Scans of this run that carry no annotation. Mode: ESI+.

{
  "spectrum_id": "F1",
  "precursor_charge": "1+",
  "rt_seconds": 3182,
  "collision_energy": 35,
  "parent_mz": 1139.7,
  "MZ": [1010.6, 1081.6, 1121.6],
  "y": [48, 999, 401]
}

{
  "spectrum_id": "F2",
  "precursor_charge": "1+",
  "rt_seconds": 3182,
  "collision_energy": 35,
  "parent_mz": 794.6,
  "MZ": [337.3, 431.9, 434.1, 505.4, 582.4, 592.7, 597.6, 615.5, 759.1, 777.0],
  "y": [44, 42, 58, 42, 68, 91, 182, 999, 77, 46]
}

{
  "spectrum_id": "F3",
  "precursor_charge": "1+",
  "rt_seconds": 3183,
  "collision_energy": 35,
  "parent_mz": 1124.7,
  "MZ": [994.6, 995.7, 1065.6, 1066.6, 1105.7, 1106.8],
  "y": [47, 80, 612, 999, 129, 224]
}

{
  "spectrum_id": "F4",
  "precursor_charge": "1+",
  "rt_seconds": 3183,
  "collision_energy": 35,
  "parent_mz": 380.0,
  "MZ": [312.0],
  "y": [999]
}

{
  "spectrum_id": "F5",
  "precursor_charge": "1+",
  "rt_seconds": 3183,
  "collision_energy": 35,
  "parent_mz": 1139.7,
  "MZ": [1010.5, 1081.6, 1121.6],
  "y": [40, 999, 382]
}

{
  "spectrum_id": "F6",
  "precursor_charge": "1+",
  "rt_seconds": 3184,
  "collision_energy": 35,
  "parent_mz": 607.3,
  "MZ": [395.3, 547.3, 548.4, 575.3],
  "y": [207, 999, 201, 51]
}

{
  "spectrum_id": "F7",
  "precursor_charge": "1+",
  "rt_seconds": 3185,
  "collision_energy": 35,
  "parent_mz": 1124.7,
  "MZ": [994.5, 995.6, 1065.7, 1066.6, 1105.7, 1106.7],
  "y": [46, 89, 792, 999, 176, 274]
}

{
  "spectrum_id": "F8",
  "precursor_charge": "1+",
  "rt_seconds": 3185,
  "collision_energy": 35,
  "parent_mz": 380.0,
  "MZ": [311.9],
  "y": [999]
}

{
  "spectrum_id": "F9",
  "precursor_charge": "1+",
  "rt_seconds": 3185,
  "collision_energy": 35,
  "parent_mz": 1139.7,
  "MZ": [1081.6, 1121.6],
  "y": [999, 392]
}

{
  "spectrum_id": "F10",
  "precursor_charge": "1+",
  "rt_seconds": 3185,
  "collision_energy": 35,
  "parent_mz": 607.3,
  "MZ": [395.2, 547.3, 548.4, 575.2],
  "y": [142, 999, 191, 64]
}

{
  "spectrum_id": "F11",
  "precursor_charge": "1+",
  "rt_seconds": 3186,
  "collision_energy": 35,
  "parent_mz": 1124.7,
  "MZ": [994.6, 995.6, 1065.6, 1066.6, 1095.7, 1105.6, 1106.7],
  "y": [70, 68, 899, 999, 40, 215, 248]
}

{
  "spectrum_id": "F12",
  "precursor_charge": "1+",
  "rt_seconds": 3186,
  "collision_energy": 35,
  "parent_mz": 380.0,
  "MZ": [311.9],
  "y": [999]
}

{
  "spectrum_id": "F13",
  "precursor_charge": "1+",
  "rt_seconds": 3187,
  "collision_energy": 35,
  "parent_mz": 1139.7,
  "MZ": [1081.5, 1121.6],
  "y": [999, 376]
}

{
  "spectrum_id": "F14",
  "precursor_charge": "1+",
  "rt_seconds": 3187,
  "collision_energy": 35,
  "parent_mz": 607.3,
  "MZ": [395.2, 547.3, 548.3, 575.3],
  "y": [171, 999, 177, 67]
}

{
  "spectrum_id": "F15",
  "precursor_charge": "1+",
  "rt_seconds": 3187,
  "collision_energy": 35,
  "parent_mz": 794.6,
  "MZ": [337.5, 447.0, 553.8, 597.5, 615.5, 675.4, 677.3, 682.4, 748.6, 777.4],
  "y": [101, 43, 111, 99, 999, 71, 197, 75, 63, 72]
}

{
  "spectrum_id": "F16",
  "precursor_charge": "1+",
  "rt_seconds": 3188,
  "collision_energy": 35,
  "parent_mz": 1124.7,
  "MZ": [995.7, 1038.6, 1065.7, 1066.6, 1096.6, 1105.6, 1106.7],
  "y": [60, 44, 539, 999, 41, 128, 264]
}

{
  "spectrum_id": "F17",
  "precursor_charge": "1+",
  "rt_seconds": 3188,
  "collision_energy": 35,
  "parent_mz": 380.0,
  "MZ": [312.0],
  "y": [999]
}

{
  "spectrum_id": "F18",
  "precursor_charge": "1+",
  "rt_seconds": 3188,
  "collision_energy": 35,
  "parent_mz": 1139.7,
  "MZ": [1010.6, 1081.6, 1121.6],
  "y": [42, 999, 374]
}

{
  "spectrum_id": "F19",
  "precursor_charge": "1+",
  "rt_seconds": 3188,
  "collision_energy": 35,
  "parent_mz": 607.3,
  "MZ": [395.2, 547.4, 548.4, 575.3],
  "y": [191, 999, 155, 72]
}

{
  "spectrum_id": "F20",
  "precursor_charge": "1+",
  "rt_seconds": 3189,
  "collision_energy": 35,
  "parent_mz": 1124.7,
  "MZ": [994.6, 995.7, 1065.7, 1066.6, 1095.6, 1105.7, 1106.7],
  "y": [80, 68, 991, 999, 40, 213, 266]
}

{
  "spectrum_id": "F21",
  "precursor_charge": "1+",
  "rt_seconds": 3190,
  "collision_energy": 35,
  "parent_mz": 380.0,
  "MZ": [311.9],
  "y": [999]
}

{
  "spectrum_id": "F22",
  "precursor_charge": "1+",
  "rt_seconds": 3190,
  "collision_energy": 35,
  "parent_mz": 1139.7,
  "MZ": [1081.6, 1121.6],
  "y": [999, 380]
}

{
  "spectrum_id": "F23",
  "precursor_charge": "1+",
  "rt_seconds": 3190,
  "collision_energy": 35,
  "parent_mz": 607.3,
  "MZ": [395.2, 547.3, 548.4, 575.3],
  "y": [200, 999, 174, 65]
}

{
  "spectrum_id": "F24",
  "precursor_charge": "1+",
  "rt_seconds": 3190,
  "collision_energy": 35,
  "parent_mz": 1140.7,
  "MZ": [1010.6, 1011.6, 1081.6, 1082.6, 1121.7, 1122.7],
  "y": [43, 56, 981, 999, 394, 434]
}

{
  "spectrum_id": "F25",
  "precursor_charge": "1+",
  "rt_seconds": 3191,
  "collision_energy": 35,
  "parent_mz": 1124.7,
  "MZ": [994.7, 995.7, 1038.6, 1065.7, 1066.6, 1105.7, 1106.6],
  "y": [40, 64, 40, 470, 999, 95, 265]
}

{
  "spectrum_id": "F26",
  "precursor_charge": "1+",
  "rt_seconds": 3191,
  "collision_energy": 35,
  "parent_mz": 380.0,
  "MZ": [312.0],
  "y": [999]
}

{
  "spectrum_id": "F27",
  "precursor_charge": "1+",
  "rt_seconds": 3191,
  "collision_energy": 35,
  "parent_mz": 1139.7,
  "MZ": [1081.6, 1121.6],
  "y": [999, 372]
}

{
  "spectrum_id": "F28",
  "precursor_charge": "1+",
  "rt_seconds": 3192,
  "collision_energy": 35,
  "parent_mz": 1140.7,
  "MZ": [1081.6, 1082.6, 1121.6, 1122.6],
  "y": [450, 999, 150, 393]
}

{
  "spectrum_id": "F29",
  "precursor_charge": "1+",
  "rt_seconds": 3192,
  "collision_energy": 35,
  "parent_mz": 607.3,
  "MZ": [395.2, 547.3, 548.4, 575.3],
  "y": [281, 999, 206, 66]
}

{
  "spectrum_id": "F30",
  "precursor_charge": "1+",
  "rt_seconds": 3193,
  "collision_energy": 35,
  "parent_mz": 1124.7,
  "MZ": [994.6, 995.7, 1038.7, 1065.6, 1066.7, 1105.7, 1106.7],
  "y": [42, 67, 41, 551, 999, 137, 266]
}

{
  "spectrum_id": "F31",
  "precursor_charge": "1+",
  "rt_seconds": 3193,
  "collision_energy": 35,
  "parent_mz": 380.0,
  "MZ": [311.9],
  "y": [999]
}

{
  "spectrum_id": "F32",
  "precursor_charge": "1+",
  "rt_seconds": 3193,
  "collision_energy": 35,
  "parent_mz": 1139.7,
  "MZ": [1010.6, 1081.6, 1121.6],
  "y": [44, 999, 410]
}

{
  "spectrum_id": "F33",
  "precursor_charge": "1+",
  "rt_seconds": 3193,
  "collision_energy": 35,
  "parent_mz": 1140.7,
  "MZ": [1011.6, 1081.6, 1082.6, 1121.6, 1122.6],
  "y": [41, 892, 999, 322, 401]
}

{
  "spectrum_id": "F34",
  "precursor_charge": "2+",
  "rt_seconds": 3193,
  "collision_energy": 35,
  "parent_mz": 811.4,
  "MZ": [680.2, 680.9, 722.9, 736.7, 737.5, 788.2, 789.1, 793.5, 1164.5, 1165.5],
  "y": [531, 153, 165, 999, 331, 128, 105, 114, 108, 216]
}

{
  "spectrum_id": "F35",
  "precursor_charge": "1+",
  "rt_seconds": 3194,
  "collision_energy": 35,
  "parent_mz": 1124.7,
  "MZ": [994.6, 995.6, 1038.6, 1065.7, 1066.7, 1105.7, 1106.7],
  "y": [64, 76, 44, 977, 999, 227, 239]
}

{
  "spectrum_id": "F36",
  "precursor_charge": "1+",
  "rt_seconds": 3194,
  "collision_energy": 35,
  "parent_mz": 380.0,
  "MZ": [311.9],
  "y": [999]
}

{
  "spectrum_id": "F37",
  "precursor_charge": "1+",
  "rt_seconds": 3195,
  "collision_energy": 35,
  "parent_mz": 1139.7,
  "MZ": [1081.6, 1121.6],
  "y": [999, 371]
}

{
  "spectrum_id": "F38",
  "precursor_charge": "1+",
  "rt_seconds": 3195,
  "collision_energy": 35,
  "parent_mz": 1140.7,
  "MZ": [1010.5, 1081.7, 1082.6, 1121.6, 1122.6],
  "y": [47, 890, 999, 307, 395]
}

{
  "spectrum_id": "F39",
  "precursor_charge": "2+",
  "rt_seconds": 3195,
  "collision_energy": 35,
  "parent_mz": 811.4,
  "MZ": [666.6, 680.2, 681.0, 722.7, 736.4, 737.1, 788.2, 793.3, 1164.5, 1165.6],
  "y": [177, 570, 134, 147, 494, 999, 244, 112, 191, 168]
}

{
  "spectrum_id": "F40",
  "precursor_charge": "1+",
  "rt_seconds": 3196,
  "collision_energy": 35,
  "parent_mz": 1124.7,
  "MZ": [994.5, 995.6, 1065.7, 1066.6, 1105.7, 1106.7],
  "y": [72, 77, 913, 999, 236, 229]
}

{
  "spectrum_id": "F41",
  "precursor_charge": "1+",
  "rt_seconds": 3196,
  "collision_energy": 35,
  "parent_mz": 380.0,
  "MZ": [312.0],
  "y": [999]
}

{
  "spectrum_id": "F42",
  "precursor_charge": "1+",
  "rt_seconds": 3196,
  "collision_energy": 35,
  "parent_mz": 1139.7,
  "MZ": [1010.5, 1081.6, 1121.6],
  "y": [48, 999, 399]
}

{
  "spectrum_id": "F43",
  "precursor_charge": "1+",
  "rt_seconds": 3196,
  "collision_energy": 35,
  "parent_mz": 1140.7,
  "MZ": [1081.6, 1082.6, 1121.7, 1122.6],
  "y": [550, 999, 203, 420]
}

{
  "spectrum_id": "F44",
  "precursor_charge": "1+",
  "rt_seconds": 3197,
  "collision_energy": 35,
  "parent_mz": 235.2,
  "MZ": [86.1, 118.1],
  "y": [999, 163]
}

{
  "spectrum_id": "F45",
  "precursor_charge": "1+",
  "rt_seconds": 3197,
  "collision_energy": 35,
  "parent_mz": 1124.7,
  "MZ": [994.5, 995.6, 1038.6, 1065.7, 1066.6, 1105.7, 1106.6],
  "y": [65, 60, 41, 999, 948, 225, 231]
}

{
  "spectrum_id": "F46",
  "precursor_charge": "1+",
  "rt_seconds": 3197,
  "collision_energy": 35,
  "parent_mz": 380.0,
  "MZ": [311.9],
  "y": [999]
}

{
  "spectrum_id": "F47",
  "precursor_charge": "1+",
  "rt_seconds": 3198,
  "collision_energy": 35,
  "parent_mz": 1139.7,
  "MZ": [1081.6, 1121.6],
  "y": [999, 386]
}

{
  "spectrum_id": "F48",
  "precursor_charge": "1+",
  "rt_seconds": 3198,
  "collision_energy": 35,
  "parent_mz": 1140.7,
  "MZ": [1010.6, 1081.6, 1082.6, 1121.6, 1122.6],
  "y": [42, 739, 999, 245, 408]
}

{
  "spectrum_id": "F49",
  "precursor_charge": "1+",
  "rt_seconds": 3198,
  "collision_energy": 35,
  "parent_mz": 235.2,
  "MZ": [86.2, 118.2],
  "y": [999, 133]
}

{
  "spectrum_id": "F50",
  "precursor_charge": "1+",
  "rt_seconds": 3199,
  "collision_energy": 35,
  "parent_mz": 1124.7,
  "MZ": [994.5, 995.6, 1038.6, 1065.6, 1066.6, 1105.6, 1106.6],
  "y": [42, 61, 45, 509, 999, 107, 268]
}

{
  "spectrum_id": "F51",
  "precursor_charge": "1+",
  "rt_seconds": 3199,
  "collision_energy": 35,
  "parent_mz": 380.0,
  "MZ": [311.9],
  "y": [999]
}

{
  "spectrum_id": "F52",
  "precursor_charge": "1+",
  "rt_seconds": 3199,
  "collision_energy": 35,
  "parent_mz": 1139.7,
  "MZ": [1010.5, 1080.9, 1081.6, 1121.6],
  "y": [49, 97, 999, 408]
}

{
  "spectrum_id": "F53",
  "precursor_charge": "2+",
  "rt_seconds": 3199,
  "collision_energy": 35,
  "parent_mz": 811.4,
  "MZ": [666.2, 680.2, 681.0, 722.7, 736.9, 788.6, 793.2, 1164.5, 1165.5, 1222.6],
  "y": [83, 369, 117, 101, 999, 131, 52, 77, 152, 60]
}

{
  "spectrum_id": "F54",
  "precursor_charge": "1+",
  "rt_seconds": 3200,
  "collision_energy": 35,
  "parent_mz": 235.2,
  "MZ": [86.1, 118.2],
  "y": [999, 132]
}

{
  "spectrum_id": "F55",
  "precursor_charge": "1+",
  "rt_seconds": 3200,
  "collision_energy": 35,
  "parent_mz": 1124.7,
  "MZ": [995.6, 1065.6, 1066.6, 1105.8, 1106.7],
  "y": [61, 493, 999, 119, 224]
}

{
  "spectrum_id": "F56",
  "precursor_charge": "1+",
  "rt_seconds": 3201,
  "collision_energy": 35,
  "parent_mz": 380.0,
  "MZ": [312.0],
  "y": [999]
}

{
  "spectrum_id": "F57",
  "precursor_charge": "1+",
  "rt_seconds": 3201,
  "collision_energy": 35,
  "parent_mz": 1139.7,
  "MZ": [1081.6, 1121.6],
  "y": [999, 386]
}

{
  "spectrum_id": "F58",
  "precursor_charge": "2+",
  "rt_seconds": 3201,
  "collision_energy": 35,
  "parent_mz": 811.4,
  "MZ": [666.2, 679.9, 680.5, 722.8, 736.7, 737.4, 788.2, 1065.6, 1164.6, 1165.6],
  "y": [130, 186, 347, 131, 999, 220, 185, 68, 132, 156]
}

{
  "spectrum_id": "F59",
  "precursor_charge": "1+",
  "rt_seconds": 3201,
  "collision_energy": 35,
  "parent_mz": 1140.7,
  "MZ": [1081.6, 1082.6, 1121.6, 1122.6],
  "y": [690, 999, 270, 388]
}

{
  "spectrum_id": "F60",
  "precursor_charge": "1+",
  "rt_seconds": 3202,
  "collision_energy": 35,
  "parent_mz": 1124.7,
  "MZ": [995.7, 1065.7, 1066.6, 1105.9, 1106.6],
  "y": [58, 252, 999, 70, 236]
}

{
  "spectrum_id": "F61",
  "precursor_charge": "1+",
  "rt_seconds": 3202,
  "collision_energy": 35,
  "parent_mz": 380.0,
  "MZ": [312.0],
  "y": [999]
}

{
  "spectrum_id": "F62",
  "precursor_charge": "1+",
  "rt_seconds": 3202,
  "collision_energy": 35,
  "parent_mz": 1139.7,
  "MZ": [1010.5, 1081.5, 1121.7],
  "y": [49, 999, 340]
}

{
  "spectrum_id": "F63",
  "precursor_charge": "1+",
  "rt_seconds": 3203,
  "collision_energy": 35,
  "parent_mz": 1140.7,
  "MZ": [1011.6, 1081.6, 1082.6, 1121.6, 1122.6],
  "y": [42, 633, 999, 247, 427]
}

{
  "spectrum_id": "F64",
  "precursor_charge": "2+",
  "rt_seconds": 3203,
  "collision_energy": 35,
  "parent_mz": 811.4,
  "MZ": [666.2, 679.8, 680.4, 722.6, 736.7, 737.5, 788.2, 793.4, 1164.5, 1165.5],
  "y": [96, 171, 407, 82, 999, 267, 150, 90, 142, 153]
}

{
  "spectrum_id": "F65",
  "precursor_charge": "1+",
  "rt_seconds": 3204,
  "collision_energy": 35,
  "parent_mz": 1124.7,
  "MZ": [995.6, 1038.6, 1065.6, 1066.6, 1096.7, 1105.7, 1106.7],
  "y": [52, 41, 408, 999, 41, 125, 227]
}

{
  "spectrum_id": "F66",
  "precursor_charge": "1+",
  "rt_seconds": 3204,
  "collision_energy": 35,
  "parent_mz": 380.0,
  "MZ": [311.9],
  "y": [999]
}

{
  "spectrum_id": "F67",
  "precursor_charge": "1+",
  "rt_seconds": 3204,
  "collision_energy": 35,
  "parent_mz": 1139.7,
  "MZ": [1081.6, 1121.6],
  "y": [999, 368]
}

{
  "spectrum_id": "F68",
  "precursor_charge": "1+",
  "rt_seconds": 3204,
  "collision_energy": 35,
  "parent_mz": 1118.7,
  "MZ": [586.3, 746.4, 877.3, 932.4, 962.5, 987.5, 1007.2, 1008.2, 1075.8, 1091.6],
  "y": [111, 114, 112, 113, 142, 174, 162, 141, 203, 999]
}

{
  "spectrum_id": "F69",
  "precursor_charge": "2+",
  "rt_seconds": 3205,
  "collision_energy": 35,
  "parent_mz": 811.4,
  "MZ": [666.1, 680.1, 681.0, 722.8, 736.3, 737.0, 788.2, 789.1, 1164.5, 1165.6],
  "y": [185, 690, 160, 153, 593, 999, 171, 94, 201, 186]
}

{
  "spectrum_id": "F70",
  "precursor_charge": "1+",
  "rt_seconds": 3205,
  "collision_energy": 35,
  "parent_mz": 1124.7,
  "MZ": [994.6, 995.6, 1065.6, 1066.6, 1105.7, 1106.7],
  "y": [43, 70, 461, 999, 117, 230]
}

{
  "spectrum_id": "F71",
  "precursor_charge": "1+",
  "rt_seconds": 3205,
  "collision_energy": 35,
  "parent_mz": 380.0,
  "MZ": [312.0],
  "y": [999]
}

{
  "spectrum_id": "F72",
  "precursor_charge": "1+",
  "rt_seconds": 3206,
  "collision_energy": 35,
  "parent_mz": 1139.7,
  "MZ": [1010.5, 1081.6, 1121.7],
  "y": [48, 999, 331]
}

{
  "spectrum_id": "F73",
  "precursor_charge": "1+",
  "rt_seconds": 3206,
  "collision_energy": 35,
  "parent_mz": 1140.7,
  "MZ": [1011.5, 1081.6, 1082.6, 1121.6, 1122.6],
  "y": [41, 734, 999, 231, 423]
}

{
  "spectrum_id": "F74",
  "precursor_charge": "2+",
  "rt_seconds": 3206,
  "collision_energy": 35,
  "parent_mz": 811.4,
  "MZ": [666.2, 680.2, 681.0, 722.8, 727.9, 736.7, 737.4, 788.4, 1164.6, 1165.6],
  "y": [156, 538, 164, 135, 118, 999, 282, 156, 118, 134]
}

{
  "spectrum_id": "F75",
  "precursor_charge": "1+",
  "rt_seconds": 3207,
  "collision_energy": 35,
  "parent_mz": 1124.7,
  "MZ": [995.6, 1065.6, 1066.6, 1105.8, 1106.7],
  "y": [67, 346, 999, 96, 222]
}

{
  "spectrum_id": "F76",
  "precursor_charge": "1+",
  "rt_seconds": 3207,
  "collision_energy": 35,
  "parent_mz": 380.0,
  "MZ": [312.0],
  "y": [999]
}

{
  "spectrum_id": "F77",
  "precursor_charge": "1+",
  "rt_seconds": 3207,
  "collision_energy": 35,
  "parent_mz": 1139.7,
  "MZ": [1010.6, 1081.6, 1121.6],
  "y": [50, 999, 398]
}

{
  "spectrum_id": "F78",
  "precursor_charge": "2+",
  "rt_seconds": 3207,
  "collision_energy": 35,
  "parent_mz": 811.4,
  "MZ": [666.5, 680.0, 680.6, 722.8, 736.3, 737.0, 788.5, 793.9, 1165.6, 1222.6],
  "y": [94, 210, 352, 99, 193, 999, 197, 110, 185, 103]
}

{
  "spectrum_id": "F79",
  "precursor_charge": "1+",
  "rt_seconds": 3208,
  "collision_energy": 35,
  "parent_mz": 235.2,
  "MZ": [86.1, 118.2],
  "y": [999, 151]
}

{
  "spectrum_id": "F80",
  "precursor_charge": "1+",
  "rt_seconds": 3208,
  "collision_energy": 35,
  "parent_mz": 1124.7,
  "MZ": [994.6, 995.7, 1038.6, 1065.7, 1066.6, 1096.7, 1105.8, 1106.7],
  "y": [48, 82, 42, 737, 999, 40, 211, 228]
}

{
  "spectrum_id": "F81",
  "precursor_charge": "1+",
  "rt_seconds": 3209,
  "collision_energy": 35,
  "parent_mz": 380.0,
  "MZ": [312.0],
  "y": [999]
}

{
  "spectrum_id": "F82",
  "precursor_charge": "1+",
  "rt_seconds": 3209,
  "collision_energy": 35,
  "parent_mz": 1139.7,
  "MZ": [1010.6, 1081.6, 1121.6],
  "y": [42, 999, 376]
}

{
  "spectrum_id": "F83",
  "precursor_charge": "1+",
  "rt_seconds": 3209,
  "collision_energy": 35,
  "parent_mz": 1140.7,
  "MZ": [1081.6, 1082.6, 1121.6, 1122.6],
  "y": [569, 999, 215, 411]
}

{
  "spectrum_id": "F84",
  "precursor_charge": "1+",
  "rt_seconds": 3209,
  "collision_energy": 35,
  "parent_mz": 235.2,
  "MZ": [86.1, 118.1],
  "y": [999, 145]
}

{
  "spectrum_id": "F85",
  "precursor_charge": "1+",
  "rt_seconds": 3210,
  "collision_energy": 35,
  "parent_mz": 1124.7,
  "MZ": [994.6, 995.6, 1065.7, 1066.6, 1105.7, 1106.7],
  "y": [57, 60, 725, 999, 171, 263]
}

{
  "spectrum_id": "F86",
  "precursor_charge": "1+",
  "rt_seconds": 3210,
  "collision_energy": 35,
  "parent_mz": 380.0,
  "MZ": [311.9],
  "y": [999]
}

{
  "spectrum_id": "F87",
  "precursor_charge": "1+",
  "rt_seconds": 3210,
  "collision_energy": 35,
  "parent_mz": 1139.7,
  "MZ": [1010.5, 1081.6, 1121.6],
  "y": [42, 999, 317]
}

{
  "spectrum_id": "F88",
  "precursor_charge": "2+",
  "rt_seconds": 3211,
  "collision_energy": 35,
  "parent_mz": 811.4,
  "MZ": [666.5, 680.2, 681.0, 723.1, 736.4, 737.0, 788.2, 1065.4, 1164.6, 1165.6],
  "y": [152, 740, 157, 146, 617, 999, 267, 97, 194, 218]
}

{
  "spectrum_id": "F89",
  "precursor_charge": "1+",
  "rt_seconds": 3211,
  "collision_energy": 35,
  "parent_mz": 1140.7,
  "MZ": [1010.6, 1081.6, 1082.6, 1121.6, 1122.6],
  "y": [44, 999, 987, 362, 379]
}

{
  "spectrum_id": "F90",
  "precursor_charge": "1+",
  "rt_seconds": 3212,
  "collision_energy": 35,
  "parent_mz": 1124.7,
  "MZ": [994.6, 995.6, 1065.6, 1066.6, 1105.7, 1106.7],
  "y": [55, 53, 633, 999, 150, 237]
}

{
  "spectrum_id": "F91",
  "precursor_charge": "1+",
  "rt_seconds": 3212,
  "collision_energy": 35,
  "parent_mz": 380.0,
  "MZ": [311.9],
  "y": [999]
}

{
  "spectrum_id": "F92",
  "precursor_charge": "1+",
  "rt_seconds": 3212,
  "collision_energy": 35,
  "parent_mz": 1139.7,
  "MZ": [1081.6, 1121.6],
  "y": [999, 366]
}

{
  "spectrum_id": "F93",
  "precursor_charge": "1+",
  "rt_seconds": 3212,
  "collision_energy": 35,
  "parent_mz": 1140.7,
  "MZ": [1081.6, 1082.6, 1121.6, 1122.7],
  "y": [814, 999, 309, 367]
}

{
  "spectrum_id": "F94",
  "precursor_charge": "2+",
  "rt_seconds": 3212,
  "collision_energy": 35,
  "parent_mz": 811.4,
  "MZ": [666.2, 680.2, 681.0, 722.8, 736.4, 737.2, 788.5, 793.5, 1066.5, 1165.7],
  "y": [149, 546, 161, 80, 175, 999, 153, 115, 72, 162]
}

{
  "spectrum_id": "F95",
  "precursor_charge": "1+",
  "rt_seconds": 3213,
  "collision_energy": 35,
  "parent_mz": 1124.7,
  "MZ": [994.6, 995.7, 1065.6, 1066.6, 1105.7, 1106.6],
  "y": [56, 66, 717, 999, 146, 242]
}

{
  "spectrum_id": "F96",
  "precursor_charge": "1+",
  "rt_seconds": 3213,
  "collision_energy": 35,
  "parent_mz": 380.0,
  "MZ": [312.0],
  "y": [999]
}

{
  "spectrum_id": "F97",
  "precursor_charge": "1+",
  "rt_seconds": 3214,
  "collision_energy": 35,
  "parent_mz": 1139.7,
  "MZ": [1010.6, 1081.0, 1081.6, 1121.6],
  "y": [50, 92, 999, 430]
}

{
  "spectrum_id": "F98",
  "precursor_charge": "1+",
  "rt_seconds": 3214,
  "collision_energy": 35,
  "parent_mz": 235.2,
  "MZ": [86.1, 118.1],
  "y": [999, 191]
}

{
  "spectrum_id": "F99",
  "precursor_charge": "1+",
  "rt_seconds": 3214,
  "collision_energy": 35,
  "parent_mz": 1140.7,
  "MZ": [1081.6, 1082.6, 1121.7, 1122.6],
  "y": [643, 999, 226, 385]
}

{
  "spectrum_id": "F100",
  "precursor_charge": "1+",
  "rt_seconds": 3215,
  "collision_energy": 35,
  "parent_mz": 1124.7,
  "MZ": [995.7, 1065.7, 1066.6, 1096.7, 1105.7, 1106.7],
  "y": [77, 401, 999, 47, 107, 254]
}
